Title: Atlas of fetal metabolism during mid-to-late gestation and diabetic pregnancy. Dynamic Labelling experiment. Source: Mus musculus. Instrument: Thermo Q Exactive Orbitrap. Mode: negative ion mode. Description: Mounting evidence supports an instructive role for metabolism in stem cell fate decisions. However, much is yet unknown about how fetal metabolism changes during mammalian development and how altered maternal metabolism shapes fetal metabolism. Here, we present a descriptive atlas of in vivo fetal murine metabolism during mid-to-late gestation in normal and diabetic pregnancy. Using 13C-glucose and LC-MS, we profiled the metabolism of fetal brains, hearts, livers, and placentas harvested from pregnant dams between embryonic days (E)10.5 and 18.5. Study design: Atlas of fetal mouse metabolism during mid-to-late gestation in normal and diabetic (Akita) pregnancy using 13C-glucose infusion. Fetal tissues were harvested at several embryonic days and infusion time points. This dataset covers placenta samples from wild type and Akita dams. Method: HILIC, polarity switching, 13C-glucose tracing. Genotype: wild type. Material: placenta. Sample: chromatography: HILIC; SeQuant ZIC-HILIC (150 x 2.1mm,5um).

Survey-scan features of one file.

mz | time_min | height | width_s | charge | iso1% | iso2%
116.0339 | 6.13 | 1.1e5 | 18 | - | - | -
150.0158 | 6.13 | 8.9e4 | 15 | - | - | -
222.9613 | 6.13 | 8.5e4 | 18 | - | - | -
281.0038 | 6.13 | 7.8e4 | 15 | - | - | -
178.9712 | 6.13 | 5.2e4 | 15 | - | - | -
324.9932 | 6.13 | 4.4e4 | 12 | - | - | -
123.9006 | 6.13 | 4.2e4 | 25 | - | - | -
276.8915 | 6.13 | 4.0e4 | 18 | - | - | -
201.1231 | 6.13 | 3.9e4 | 15 | - | - | -
187.1075 | 6.13 | 3.8e4 | 12 | - | - | -
101.0183 | 6.13 | 3.7e4 | 15 | - | - | -
165.9898 | 6.13 | 3.6e4 | 12 | - | - | -
262.1433 | 6.13 | 3.4e4 | 15 | - | - | -
378.9226 | 6.13 | 3.4e4 | 12 | - | - | -
312.1112 | 6.13 | 3.3e4 | 15 | - | - | -
123.0549 | 6.13 | 3.1e4 | 22 | - | - | -
105.0444 | 6.13 | 3.1e4 | 127 | - | - | -
183.0651 | 6.13 | 3.0e4 | 15 | - | - | -
136.0501 | 6.13 | 2.0e4 | 142 | - | - | -
381.2227 | 6.17 | 1.7e5 | 15 | - | - | -
139.0361 | 6.17 | 1.6e5 | 15 | - | - | -
119.0335 | 6.17 | 1.6e5 | 12 | - | - | -
362.0846 | 6.17 | 1.4e5 | 15 | - | - | -
383.2022 | 6.17 | 1.4e5 | 15 | - | - | -
210.0373 | 6.17 | 1.3e5 | 12 | - | - | -
226.0111 | 6.17 | 1.2e5 | 12 | - | - | -
198.1098 | 6.17 | 1.2e5 | 18 | - | - | -
330.0795 | 6.17 | 1.2e5 | 12 | - | - | -
220.0816 | 6.17 | 1.2e5 | 12 | - | - | -
285.5355 | 6.17 | 1.1e5 | 12 | - | - | -
344.1314 | 6.17 | 1.0e5 | 15 | - | - | -
521.2099 | 6.17 | 1.0e5 | 12 | - | - | -
239.0317 | 6.17 | 9.2e4 | 12 | - | - | -
311.1073 | 6.17 | 9.1e4 | 12 | - | - | -
184.9845 | 6.17 | 8.8e4 | 12 | - | - | -
238.9354 | 6.17 | 8.6e4 | 15 | - | - | -
481.1793 | 6.17 | 8.6e4 | 12 | - | - | -
155.0101 | 6.17 | 8.4e4 | 12 | - | - | -
523.1891 | 6.17 | 7.2e4 | 12 | - | - | -
202.9774 | 6.17 | 7.1e4 | 15 | - | - | -
123.0049 | 6.17 | 7.0e4 | 18 | - | - | -
112.9995 | 6.17 | 7.0e4 | 12 | - | - | -
100.0389 | 6.17 | 6.7e4 | 24 | - | - | -
402.1158 | 6.17 | 6.5e4 | 12 | - | - | -
260.9176 | 6.17 | 6.1e4 | 18 | - | - | -
300.9360 | 6.17 | 5.4e4 | 15 | - | - | -
256.9463 | 6.17 | 5.0e4 | 18 | - | - | -
102.0307 | 6.17 | 4.8e4 | 15 | - | - | -
340.9669 | 6.17 | 4.2e4 | 12 | - | - | -
138.9788 | 6.17 | 4.0e4 | 12 | - | - | -
306.0408 | 6.17 | 3.8e4 | 15 | - | - | -
119.0002 | 6.17 | 3.8e4 | 18 | - | - | -
244.1179 | 6.17 | 3.5e4 | 18 | - | - | -
256.0850 | 6.17 | 3.5e4 | 12 | - | - | -
256.0488 | 6.17 | 3.3e4 | 21 | - | - | -
320.0740 | 6.22 | 6.7e4 | 15 | - | - | -
236.0766 | 6.22 | 5.4e4 | 21 | - | - | -
310.0770 | 6.27 | 1.6e5 | 12 | - | - | -
207.9883 | 6.27 | 1.1e5 | 15 | - | - | -
435.1716 | 6.27 | 6.6e4 | 19 | - | - | -
112.0389 | 6.32 | 6.1e4 | 27 | - | - | -
250.0178 | 6.32 | 5.6e4 | 12 | - | - | -
298.0227 | 6.37 | 1.6e5 | 16 | - | - | -
451.9444 | 6.37 | 1.3e5 | 12 | - | - | -
121.9904 | 6.37 | 1.2e5 | 15 | - | - | -
128.0058 | 6.37 | 1.1e5 | 12 | - | - | -
181.9707 | 6.37 | 1.1e5 | 12 | - | - | -
376.0649 | 6.37 | 6.9e4 | 12 | - | - | -
189.0868 | 6.37 | 6.7e4 | 12 | - | - | -
225.9597 | 6.37 | 5.4e4 | 15 | - | - | -
206.0294 | 6.37 | 4.6e4 | 37 | - | - | -
228.0629 | 6.42 | 1.2e5 | 12 | - | - | -
329.0239 | 6.42 | 9.9e4 | 16 | - | - | -
263.9553 | 6.42 | 9.5e4 | 16 | - | - | -
96.9760 | 6.42 | 6.4e4 | 393 | - | - | -
181.9687 | 6.42 | 6.1e4 | 15 | - | - | -
194.9912 | 6.47 | 1.6e5 | 9 | - | - | -
361.8749 | 6.47 | 1.0e5 | 13 | - | - | -
137.0342 | 6.53 | 1.2e5 | 25 | - | - | -
110.0710 | 6.53 | 1.1e5 | 16 | - | - | -
187.0905 | 6.53 | 9.4e4 | 13 | - | - | -
190.0345 | 6.53 | 9.2e4 | 75 | - | - | -
329.9291 | 6.53 | 9.2e4 | 13 | - | - | -
155.0579 | 6.53 | 7.0e4 | 13 | - | - | -
232.0095 | 6.53 | 5.8e4 | 25 | - | - | -
219.0265 | 6.53 | 5.8e4 | 13 | - | - | -
313.9551 | 6.53 | 5.4e4 | 13 | - | - | -
241.2162 | 6.53 | 2.1e4 | 13 | - | - | -
260.8788 | 6.58 | 1.8e5 | 41 | - | - | -
403.5539 | 6.58 | 1.7e5 | 31 | - | - | -
112.9866 | 6.58 | 8.3e4 | 16 | - | - | -
808.1161 | 6.58 | 6.4e4 | 31 | 1 | 30 | -
72.9917 | 6.58 | 6.0e4 | 16 | - | - | -
178.9327 | 6.58 | 5.7e4 | 99 | - | - | -
480.7354 | 6.58 | 4.8e4 | 28 | - | - | -
154.9459 | 6.58 | 3.4e4 | 28 | - | - | -
235.1203 | 6.58 | 3.2e4 | 32 | - | - | -
269.8792 | 6.58 | 3.1e4 | 25 | - | - | -
326.8502 | 6.58 | 2.6e4 | 13 | - | - | -
185.0807 | 6.58 | 2.5e4 | 13 | - | - | -
206.9102 | 6.58 | 2.2e4 | 16 | - | - | -
167.0525 | 6.58 | 2.1e4 | 19 | - | - | -
245.0116 | 6.63 | 1.3e5 | 12 | - | - | -
398.7905 | 6.63 | 7.2e4 | 32 | - | - | -
396.1133 | 6.63 | 6.0e4 | 12 | - | - | -
175.0297 | 6.63 | 5.4e4 | 13 | - | - | -
253.0556 | 6.63 | 4.8e4 | 12 | - | - | -
423.7648 | 6.63 | 4.0e4 | 25 | - | - | -
552.6759 | 6.63 | 4.0e4 | 28 | - | - | -
262.8770 | 6.63 | 3.4e4 | 25 | - | - | -
634.6213 | 6.63 | 3.2e4 | 12 | - | - | -
208.9847 | 6.63 | 3.0e4 | 19 | - | - | -
213.1848 | 6.63 | 2.6e4 | 25 | - | - | -
152.0338 | 6.63 | 2.5e4 | 32 | - | - | -
443.9480 | 6.68 | 1.7e5 | 13 | - | - | -
559.8777 | 6.68 | 1.3e5 | 19 | - | - | -
200.9406 | 6.68 | 1.2e5 | 95 | - | - | -
211.0002 | 6.68 | 9.5e4 | 22 | - | - | -
78.9558 | 6.68 | 9.0e4 | 13 | - | - | -
241.0107 | 6.68 | 8.3e4 | 9 | - | - | -
461.9198 | 6.68 | 8.3e4 | 13 | - | - | -
221.8895 | 6.68 | 6.1e4 | 75 | - | - | -
78.9553 | 6.68 | 4.8e4 | 25 | - | - | -
123.9007 | 6.68 | 4.3e4 | 32 | - | - | -
140.0702 | 6.68 | 3.3e4 | 28 | - | - | -
125.9584 | 6.68 | 3.1e4 | 12 | - | - | -
120.0553 | 6.68 | 3.0e4 | 25 | - | - | -
173.0444 | 6.68 | 3.0e4 | 25 | - | - | -
170.1173 | 6.68 | 2.7e4 | 35 | - | - | -
107.0488 | 6.68 | 2.3e4 | 19 | - | - | -
141.9722 | 6.73 | 1.6e5 | 81 | - | - | -
530.0789 | 6.73 | 1.3e5 | 10 | - | - | -
153.0267 | 6.73 | 1.1e5 | 10 | - | - | -
521.9216 | 6.73 | 9.9e4 | 19 | - | - | -
159.0285 | 6.73 | 8.5e4 | 13 | - | - | -
290.9395 | 6.73 | 7.7e4 | 16 | - | - | -
111.0186 | 6.73 | 7.0e4 | 22 | - | - | -
95.0236 | 6.73 | 5.5e4 | 19 | - | - | -
274.1767 | 6.73 | 5.4e4 | 16 | - | - | -
404.0555 | 6.73 | 5.3e4 | 22 | - | - | -
471.0682 | 6.73 | 4.6e4 | 16 | - | - | -
116.9624 | 6.73 | 4.2e4 | 28 | - | - | -
80.0104 | 6.73 | 3.8e4 | 35 | - | - | -
193.0341 | 6.73 | 3.3e4 | 16 | - | - | -
114.9348 | 6.73 | 3.0e4 | 28 | - | - | -
139.0056 | 6.73 | 2.8e4 | 32 | - | - | -
135.0436 | 6.73 | 2.5e4 | 22 | - | - | -
185.1533 | 6.73 | 2.5e4 | 25 | - | - | -
329.0860 | 6.79 | 1.7e5 | 10 | - | - | -
247.9835 | 6.79 | 1.7e5 | 25 | - | - | -
146.0575 | 6.79 | 1.5e5 | 25 | - | - | -
360.9213 | 6.79 | 1.4e5 | 19 | - | - | -
101.0706 | 6.79 | 1.2e5 | 22 | - | - | -
245.0171 | 6.79 | 1.2e5 | 19 | - | - | -
458.8407 | 6.79 | 1.1e5 | 16 | - | - | -
165.9898 | 6.79 | 8.8e4 | 19 | - | - | -
149.0439 | 6.79 | 8.7e4 | 19 | - | - | -
222.0195 | 6.79 | 8.1e4 | 81 | - | - | -
107.0236 | 6.79 | 7.1e4 | 22 | - | - | -
442.8665 | 6.79 | 7.0e4 | 16 | - | - | -
282.9732 | 6.79 | 4.9e4 | 13 | - | - | -
385.8957 | 6.79 | 4.7e4 | 22 | - | - | -
230.0063 | 6.79 | 4.5e4 | 13 | - | - | -
97.0393 | 6.79 | 4.3e4 | 13 | - | - | -
256.8691 | 6.79 | 4.2e4 | 19 | - | - | -
174.9227 | 6.79 | 3.5e4 | 32 | - | - | -
96.0076 | 6.79 | 3.4e4 | 35 | - | - | -
91.0288 | 6.79 | 3.1e4 | 31 | - | - | -
249.9817 | 6.79 | 2.3e4 | 19 | - | - | -
123.0549 | 6.79 | 2.3e4 | 22 | - | - | -
700.0552 | 6.84 | 1.6e5 | 16 | - | - | -
218.0659 | 6.84 | 1.6e5 | 13 | - | - | -
73.5678 | 6.84 | 1.3e5 | 9 | - | - | -
217.0818 | 6.84 | 1.2e5 | 9 | - | - | -
310.1135 | 6.84 | 9.8e4 | 16 | - | - | -
562.0335 | 6.84 | 8.7e4 | 22 | - | - | -
684.0822 | 6.84 | 7.8e4 | 22 | - | - | -
793.9775 | 6.84 | 7.4e4 | 19 | - | - | -
145.0652 | 6.84 | 6.8e4 | 22 | - | - | -
727.0666 | 6.84 | 6.6e4 | 19 | - | - | -
420.8850 | 6.84 | 5.9e4 | 19 | - | - | -
378.8929 | 6.84 | 5.7e4 | 16 | - | - | -
217.1183 | 6.84 | 5.5e4 | 16 | - | - | -
145.0681 | 6.84 | 4.9e4 | 19 | - | - | -
179.9282 | 6.84 | 4.7e4 | 65 | - | - | -
82.0284 | 6.84 | 3.8e4 | 22 | - | - | -
310.7928 | 6.84 | 3.5e4 | 22 | - | - | -
270.8478 | 6.84 | 3.4e4 | 28 | - | - | -
163.9775 | 6.90 | 1.6e5 | 19 | - | - | -
285.8531 | 6.90 | 1.5e5 | 72 | - | - | -
278.8508 | 6.90 | 1.4e5 | 72 | - | - | -
254.8708 | 6.90 | 1.3e5 | 62 | - | - | -
294.0950 | 6.90 | 1.2e5 | 21 | - | - | -
357.7932 | 6.90 | 1.2e5 | 59 | - | - | -
226.0320 | 6.90 | 1.1e5 | 13 | - | - | -
233.9833 | 6.90 | 1.1e5 | 9 | - | - | -
301.8902 | 6.90 | 1.1e5 | 12 | - | - | -
496.7099 | 6.90 | 9.7e4 | 38 | - | - | -
383.8354 | 6.90 | 9.2e4 | 12 | - | - | -
119.0335 | 6.90 | 9.2e4 | 47 | - | - | -
215.0316 | 6.90 | 8.6e4 | 25 | - | - | -
110.0068 | 6.90 | 8.4e4 | 18 | - | - | -
207.9668 | 6.90 | 7.8e4 | 28 | - | - | -
102.0182 | 6.90 | 7.8e4 | 103 | - | - | -
219.8810 | 6.90 | 6.5e4 | 59 | - | - | -
416.7624 | 6.90 | 6.2e4 | 82 | - | - | -
341.8191 | 6.90 | 6.0e4 | 78 | - | - | -
514.6816 | 6.90 | 5.9e4 | 28 | - | - | -
236.8477 | 6.90 | 5.8e4 | 59 | - | - | -
738.0113 | 6.90 | 5.7e4 | 19 | - | - | -
116.9538 | 6.90 | 5.1e4 | 47 | - | - | -
203.9072 | 6.90 | 5.0e4 | 75 | - | - | -
218.9128 | 6.90 | 4.9e4 | 65 | - | - | -
287.8512 | 6.90 | 4.1e4 | 72 | - | - | -
359.7915 | 6.90 | 4.0e4 | 56 | - | - | -
86.0233 | 6.90 | 3.8e4 | 32 | - | - | -
439.7386 | 6.90 | 3.8e4 | 25 | - | - | -
303.9655 | 6.90 | 3.2e4 | 28 | - | - | -
414.7644 | 6.94 | 1.7e5 | 88 | - | - | -
381.9866 | 6.94 | 1.2e5 | 18 | - | - | -
298.8605 | 6.94 | 1.2e5 | 62 | - | - | -
240.8565 | 6.94 | 1.2e5 | 65 | - | - | -
360.7960 | 6.94 | 1.2e5 | 78 | - | - | -
338.8140 | 6.94 | 1.1e5 | 62 | - | - | -
512.6834 | 6.94 | 1.1e5 | 34 | - | - | -
74.9664 | 6.94 | 1.0e5 | 78 | - | - | -
432.7364 | 6.94 | 1.0e5 | 34 | - | - | -
210.8807 | 6.94 | 9.7e4 | 56 | - | - | -
303.8250 | 6.94 | 9.2e4 | 62 | - | - | -
194.9068 | 6.94 | 9.0e4 | 75 | - | - | -
436.7723 | 6.94 | 8.2e4 | 59 | - | - | -
98.9472 | 6.94 | 7.9e4 | 56 | - | - | -
245.9236 | 6.94 | 7.3e4 | 15 | - | - | -
161.9560 | 6.94 | 7.0e4 | 78 | - | - | -
320.8425 | 6.94 | 6.8e4 | 75 | - | - | -
474.7278 | 6.94 | 6.6e4 | 65 | - | - | -
272.0880 | 6.94 | 5.9e4 | 28 | - | - | -
152.5332 | 6.94 | 5.2e4 | 24 | - | - | -
186.9936 | 6.94 | 4.9e4 | 12 | - | - | -
320.8216 | 6.94 | 4.9e4 | 25 | - | - | -
498.7079 | 6.94 | 4.4e4 | 85 | - | - | -
181.0614 | 6.94 | 4.1e4 | 28 | - | - | -
128.9581 | 6.94 | 3.8e4 | 25 | - | - | -
378.7681 | 6.94 | 3.4e4 | 25 | - | - | -
458.7542 | 6.94 | 2.8e4 | 28 | - | - | -
145.0495 | 7.00 | 5.2e4 | 44 | - | - | -
296.8228 | 7.00 | 3.8e4 | 56 | - | - | -
150.9456 | 7.00 | 3.0e4 | 35 | - | - | -
412.0302 | 7.05 | 1.8e5 | 12 | - | - | -
471.1034 | 7.05 | 1.6e5 | 12 | - | - | -
331.1442 | 7.05 | 1.5e5 | 25 | - | - | -
119.0002 | 7.05 | 1.5e5 | 78 | - | - | -
146.0494 | 7.05 | 1.2e5 | 15 | - | - | -
361.9055 | 7.05 | 1.1e5 | 15 | - | - | -
459.8246 | 7.05 | 1.0e5 | 15 | - | - | -
365.1342 | 7.05 | 6.1e4 | 21 | - | - | -
328.1341 | 7.05 | 4.9e4 | 19 | - | - | -
401.7826 | 7.05 | 3.4e4 | 53 | - | - | -
390.9812 | 7.10 | 1.5e5 | 12 | - | - | -
328.8628 | 7.10 | 1.4e5 | 19 | - | - | -
321.1292 | 7.10 | 1.3e5 | 21 | - | - | -
308.9176 | 7.10 | 1.3e5 | 19 | - | - | -
222.9767 | 7.10 | 1.2e5 | 19 | - | - | -
150.0579 | 7.10 | 1.2e5 | 18 | - | - | -
290.9072 | 7.10 | 1.2e5 | 19 | - | - | -
181.0259 | 7.10 | 1.1e5 | 19 | - | - | -
356.0506 | 7.10 | 1.0e5 | 19 | - | - | -
147.0418 | 7.10 | 1.0e5 | 18 | - | - | -
252.9511 | 7.10 | 8.4e4 | 15 | - | - | -
451.0449 | 7.10 | 7.8e4 | 15 | - | - | -
188.0053 | 7.10 | 7.6e4 | 12 | - | - | -
384.8291 | 7.10 | 6.2e4 | 12 | - | - | -
456.0065 | 7.10 | 6.0e4 | 12 | - | - | -
281.9781 | 7.10 | 5.4e4 | 18 | - | - | -
372.1283 | 7.10 | 5.1e4 | 19 | - | - | -
167.0100 | 7.10 | 4.8e4 | 15 | - | - | -
312.8890 | 7.10 | 4.1e4 | 15 | - | - | -
310.1246 | 7.15 | 1.7e5 | 12 | - | - | -
270.9619 | 7.15 | 1.7e5 | 19 | - | - | -
186.0273 | 7.15 | 1.6e5 | 18 | - | - | -
225.9816 | 7.15 | 1.6e5 | 15 | - | - | -
185.0749 | 7.15 | 1.5e5 | 37 | - | - | -
405.8849 | 7.15 | 1.3e5 | 15 | - | - | -
264.9278 | 7.15 | 1.3e5 | 18 | - | - | -
260.0226 | 7.15 | 1.3e5 | 12 | - | - | -
346.8731 | 7.15 | 1.1e5 | 18 | - | - | -
345.9215 | 7.15 | 8.5e4 | 15 | - | - | -
369.1100 | 7.15 | 7.8e4 | 21 | - | - | -
124.9995 | 7.15 | 7.5e4 | 15 | - | - | -
170.9972 | 7.15 | 7.0e4 | 12 | - | - | -
174.9764 | 7.15 | 6.9e4 | 15 | - | - | -
366.1076 | 7.15 | 6.6e4 | 15 | - | - | -
341.1487 | 7.15 | 6.6e4 | 12 | - | - | -
298.1131 | 7.15 | 6.6e4 | 28 | - | - | -
230.9431 | 7.15 | 6.4e4 | 15 | - | - | -
379.1444 | 7.15 | 6.0e4 | 19 | - | - | -
367.9293 | 7.15 | 6.0e4 | 15 | - | - | -
370.1135 | 7.15 | 5.9e4 | 25 | - | - | -
349.1607 | 7.15 | 5.2e4 | 19 | - | - | -
370.8956 | 7.15 | 4.6e4 | 12 | - | - | -
114.0263 | 7.15 | 4.6e4 | 31 | - | - | -
167.0643 | 7.15 | 3.9e4 | 24 | - | - | -
328.0363 | 7.20 | 1.8e5 | 18 | - | - | -
361.8956 | 7.20 | 1.7e5 | 15 | - | - | -
266.0363 | 7.20 | 1.6e5 | 15 | - | - | -
247.0926 | 7.20 | 1.5e5 | 12 | - | - | -
168.9531 | 7.20 | 1.4e5 | 28 | - | - | -
137.9879 | 7.20 | 1.3e5 | 18 | - | - | -
118.0397 | 7.20 | 1.2e5 | 37 | - | - | -
290.1180 | 7.20 | 1.1e5 | 18 | - | - | -
246.9552 | 7.20 | 1.1e5 | 15 | - | - | -
300.8848 | 7.20 | 9.3e4 | 15 | - | - | -
190.9884 | 7.20 | 8.5e4 | 15 | - | - | -
328.9007 | 7.20 | 8.2e4 | 12 | - | - | -
443.8393 | 7.20 | 7.5e4 | 12 | - | - | -
306.9190 | 7.20 | 7.3e4 | 12 | - | - | -
143.0336 | 7.20 | 6.9e4 | 47 | - | - | -
180.0581 | 7.20 | 6.7e4 | 31 | - | - | -
427.8668 | 7.20 | 6.4e4 | 15 | - | - | -
365.9920 | 7.20 | 6.0e4 | 15 | - | - | -
140.0035 | 7.20 | 5.6e4 | 12 | - | - | -
209.0290 | 7.20 | 5.4e4 | 16 | - | - | -
400.8409 | 7.20 | 5.4e4 | 12 | - | - | -
96.9978 | 7.20 | 5.4e4 | 12 | - | - | -
102.9425 | 7.20 | 5.1e4 | 21 | - | - | -
125.9879 | 7.20 | 4.7e4 | 12 | - | - | -
155.9985 | 7.20 | 4.7e4 | 12 | - | - | -
100.9632 | 7.20 | 4.3e4 | 65 | - | - | -
170.1002 | 7.20 | 4.0e4 | 96 | - | - | -
307.1137 | 7.25 | 1.4e5 | 28 | - | - | -
270.8786 | 7.25 | 1.1e5 | 9 | - | - | -
469.0879 | 7.25 | 9.8e4 | 19 | - | - | -
166.9503 | 7.25 | 8.9e4 | 16 | - | - | -
162.9563 | 7.25 | 7.3e4 | 202 | - | - | -
141.0114 | 7.25 | 6.5e4 | 15 | - | - | -
187.1075 | 7.25 | 6.2e4 | 16 | - | - | -
118.9623 | 7.25 | 5.3e4 | 85 | - | - | -
188.1028 | 7.30 | 1.3e5 | 22 | - | - | -
264.1080 | 7.30 | 9.3e4 | 22 | - | - | -
173.0014 | 7.30 | 7.6e4 | 9 | - | - | -
145.0968 | 7.30 | 6.8e4 | 19 | - | - | -
131.0334 | 7.30 | 6.6e4 | 109 | - | - | -
202.1184 | 7.30 | 4.6e4 | 12 | - | - | -
130.9971 | 7.30 | 4.0e4 | 28 | - | - | -
247.0385 | 7.36 | 1.8e5 | 16 | - | - | -
135.0389 | 7.36 | 1.6e5 | 12 | - | - | -
291.9235 | 7.36 | 1.6e5 | 9 | - | - | -
363.8635 | 7.36 | 1.0e5 | 9 | - | - | -
183.0398 | 7.36 | 9.5e4 | 12 | - | - | -
309.8954 | 7.36 | 8.6e4 | 9 | - | - | -
160.0003 | 7.36 | 7.2e4 | 16 | - | - | -
142.0495 | 7.36 | 6.9e4 | 25 | - | - | -
419.9259 | 7.36 | 6.4e4 | 22 | - | - | -
353.0507 | 7.36 | 6.2e4 | 9 | - | - | -
347.8893 | 7.36 | 6.0e4 | 9 | - | - | -
72.0077 | 7.36 | 5.7e4 | 25 | - | - | -
310.0090 | 7.36 | 5.3e4 | 22 | - | - | -
445.8091 | 7.36 | 4.8e4 | 22 | - | - | -
213.0158 | 7.36 | 4.3e4 | 38 | - | - | -
514.6815 | 7.36 | 4.3e4 | 32 | - | - | -
159.0285 | 7.36 | 4.0e4 | 16 | - | - | -
429.8345 | 7.36 | 3.9e4 | 22 | - | - | -
253.9830 | 7.36 | 3.7e4 | 19 | - | - | -
90.0457 | 7.36 | 3.6e4 | 22 | - | - | -
182.0421 | 7.36 | 2.9e4 | 19 | - | - | -
225.0982 | 7.41 | 1.4e5 | 25 | - | - | -
267.9623 | 7.41 | 1.2e5 | 13 | - | - | -
156.0288 | 7.41 | 1.1e5 | 9 | - | - | -
196.0214 | 7.41 | 7.0e4 | 9 | - | - | -
140.9382 | 7.41 | 6.6e4 | 85 | - | - | -
260.8965 | 7.41 | 5.9e4 | 25 | - | - | -
203.9904 | 7.41 | 5.6e4 | 16 | - | - | -
249.9879 | 7.41 | 4.5e4 | 19 | - | - | -
389.9149 | 7.41 | 4.2e4 | 22 | - | - | -
423.0287 | 7.41 | 4.1e4 | 25 | - | - | -
410.0970 | 7.41 | 4.1e4 | 13 | - | - | -
272.8370 | 7.41 | 3.8e4 | 25 | - | - | -
261.9646 | 7.41 | 2.8e4 | 19 | - | - | -
114.9348 | 7.41 | 2.8e4 | 116 | - | - | -
266.0099 | 7.41 | 2.8e4 | 35 | - | - | -
205.9593 | 7.41 | 2.3e4 | 19 | - | - | -
301.9649 | 7.41 | 2.3e4 | 16 | - | - | -
307.9699 | 7.46 | 1.2e5 | 25 | - | - | -
236.0294 | 7.46 | 1.1e5 | 22 | - | - | -
343.0899 | 7.46 | 8.1e4 | 22 | - | - | -
140.0104 | 7.46 | 7.5e4 | 22 | - | - | -
196.9246 | 7.51 | 1.4e5 | 28 | - | - | -
298.0228 | 7.51 | 1.3e5 | 19 | - | - | -
382.0991 | 7.51 | 5.7e4 | 9 | - | - | -
144.0764 | 7.51 | 5.5e4 | 13 | - | - | -
152.9347 | 7.51 | 5.4e4 | 25 | - | - | -
343.9099 | 7.51 | 5.0e4 | 25 | - | - | -
250.0924 | 7.51 | 3.6e4 | 13 | - | - | -
316.0333 | 7.51 | 3.4e4 | 16 | - | - | -
381.9702 | 7.51 | 3.3e4 | 19 | - | - | -
277.9781 | 7.51 | 3.2e4 | 22 | - | - | -
634.6214 | 7.51 | 3.1e4 | 35 | - | - | -
423.7648 | 7.51 | 3.0e4 | 35 | - | - | -
190.0344 | 7.51 | 2.8e4 | 45 | - | - | -
327.9361 | 7.51 | 2.5e4 | 16 | - | - | -
